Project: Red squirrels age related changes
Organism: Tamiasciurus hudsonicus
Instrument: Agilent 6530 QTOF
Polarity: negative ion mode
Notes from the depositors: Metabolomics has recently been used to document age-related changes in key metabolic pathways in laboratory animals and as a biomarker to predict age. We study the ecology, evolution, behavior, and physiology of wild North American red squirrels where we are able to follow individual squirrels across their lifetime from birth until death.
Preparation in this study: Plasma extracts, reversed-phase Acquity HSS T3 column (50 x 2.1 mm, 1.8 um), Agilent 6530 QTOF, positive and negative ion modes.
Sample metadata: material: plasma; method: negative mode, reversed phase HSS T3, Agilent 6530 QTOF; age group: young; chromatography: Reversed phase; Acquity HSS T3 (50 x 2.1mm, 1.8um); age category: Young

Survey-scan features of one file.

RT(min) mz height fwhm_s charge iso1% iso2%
12.05 219.847 1.4e3 35 - - -
12.05 279.066 1.3e3 8 1 28 -
12.07 242.944 1.7e3 86 - - -
12.07 389.125 1.3e3 4 - - -
12.10 347.150 4.6e3 5 1 23 -
12.10 359.171 1.9e3 4 - - -
12.10 190.926 1.5e3 6 - - -
12.14 441.188 1.2e3 5 - - -
12.20 242.943 1.5e3 6 - - -
12.23 427.161 3.8e3 7 - - -
12.25 221.843 1.3e3 94 - - -
12.25 217.865 1.2e3 47 - - -
12.28 527.249 6.9e3 5 1 36 7
12.28 157.087 3.8e3 9 1 11 -
12.30 199.097 6.0e3 5 1 12 -
12.30 225.112 5.1e3 5 1 16 -
12.38 525.234 1.7e3 8 1 31 -
12.39 509.240 2.3e3 5 1 33 -
12.40 265.851 1.6e3 73 - - -
12.43 214.144 1.4e3 5 - - -
12.44 481.169 2.6e3 6 1 27 -
12.44 341.124 2.1e3 5 - - -
12.44 331.099 1.2e3 6 - - -
12.45 219.848 1.4e3 21 - - -
12.45 171.102 2.2e3 5 - - -
12.46 527.250 1.3e3 9 1 41 -
12.47 257.819 3.1e3 160 - - -
12.48 263.129 2.1e3 6 - - -
12.55 241.108 3.4e3 5 - - -
12.60 355.140 2.1e3 6 - - -
12.60 427.163 2.0e3 5 1 25 -
12.62 248.961 1.2e3 54 - - -
12.63 171.103 1.6e3 5 - - -
12.66 413.181 1.4e3 6 - - -
12.69 541.266 2.8e3 5 1 32 -
12.70 511.255 1.2e3 5 - - -
12.70 525.236 2.1e3 6 1 39 -
12.72 130.951 1.2e3 33 - - -
12.73 235.925 1.3e3 33 - - -
12.75 527.251 1.5e3 4 1 38 -
12.76 219.846 1.4e3 21 - - -
12.77 507.223 2.6e3 5 1 35 -
12.77 359.170 1.4e3 6 - - -
12.78 345.156 1.2e3 8 - - -
12.78 373.150 1.2e3 5 - - -
12.79 329.105 1.3e3 8 - - -
12.83 459.188 2.1e3 6 1 30 -
12.85 255.822 3.1e3 160 - - -
12.85 242.946 1.3e3 22 - - -
12.87 229.144 1.3e3 4 - - -
12.88 371.135 1.4e3 5 - - -
12.90 205.839 4.1e3 158 - - -
12.94 509.240 2.4e3 5 1 32 -
12.94 157.086 1.5e3 6 - - -
12.94 219.847 1.5e3 29 - - -
12.95 215.870 1.4e3 5 - - -
12.97 283.154 2.4e3 5 - - -
12.98 173.118 2.9e3 6 - - -
13.00 179.063 1.2e3 5 - - -
13.11 511.255 1.6e3 6 1 32 -
13.13 178.977 2.4e3 566 - - -
13.13 507.223 1.8e3 5 1 39 -
13.15 331.148 2.7e3 5 1 18 -
13.17 209.095 3.0e3 9 - - -
13.17 209.834 1.4e3 128 - - -
13.18 223.096 1.8e3 6 - - -
13.19 269.839 1.2e3 42 - - -
13.20 537.235 5.3e3 5 1 31 11
13.23 242.944 1.6e3 24 - - -
13.30 265.851 1.4e3 48 - - -
13.33 213.113 2.7e3 5 1 17 -
13.35 269.071 1.2e3 4 - - -
13.36 269.066 1.2e3 5 - - -
13.37 307.156 1.4e3 5 - - -
13.37 248.961 1.3e3 30 - - -
13.39 235.925 1.2e3 28 - - -
13.45 441.177 3.4e3 5 1 30 27
13.47 190.928 2.1e3 498 - - -
13.47 429.179 1.6e3 6 - - -
13.49 207.935 3.5e3 10 - - -
13.49 205.941 3.2e3 8 - - -
13.49 134.866 1.9e3 60 - - -
13.50 223.098 1.7e3 7 - - -
13.54 423.168 3.2e3 5 1 27 -
13.55 401.210 5.9e3 5 1 22 31
13.55 217.865 1.2e3 18 - - -
13.56 411.239 6.6e3 5 1 24 -
13.56 140.986 3.6e3 518 - - -
13.60 405.192 7.0e3 5 1 27 5
13.60 229.144 4.0e3 6 - - -
13.60 413.182 4.2e3 7 1 25 -
13.60 242.946 1.7e3 10 - - -
13.60 422.181 1.6e3 5 - - -
13.64 146.942 1.3e3 3 - - -
13.66 169.086 1.7e3 6 - - -
13.67 173.118 2.7e3 6 - - -
13.67 445.207 2.0e3 5 1 31 -
13.68 199.133 4.6e3 5 1 13 -
13.70 359.171 2.5e3 5 1 25 -
13.72 217.048 2.4e3 5 - - -
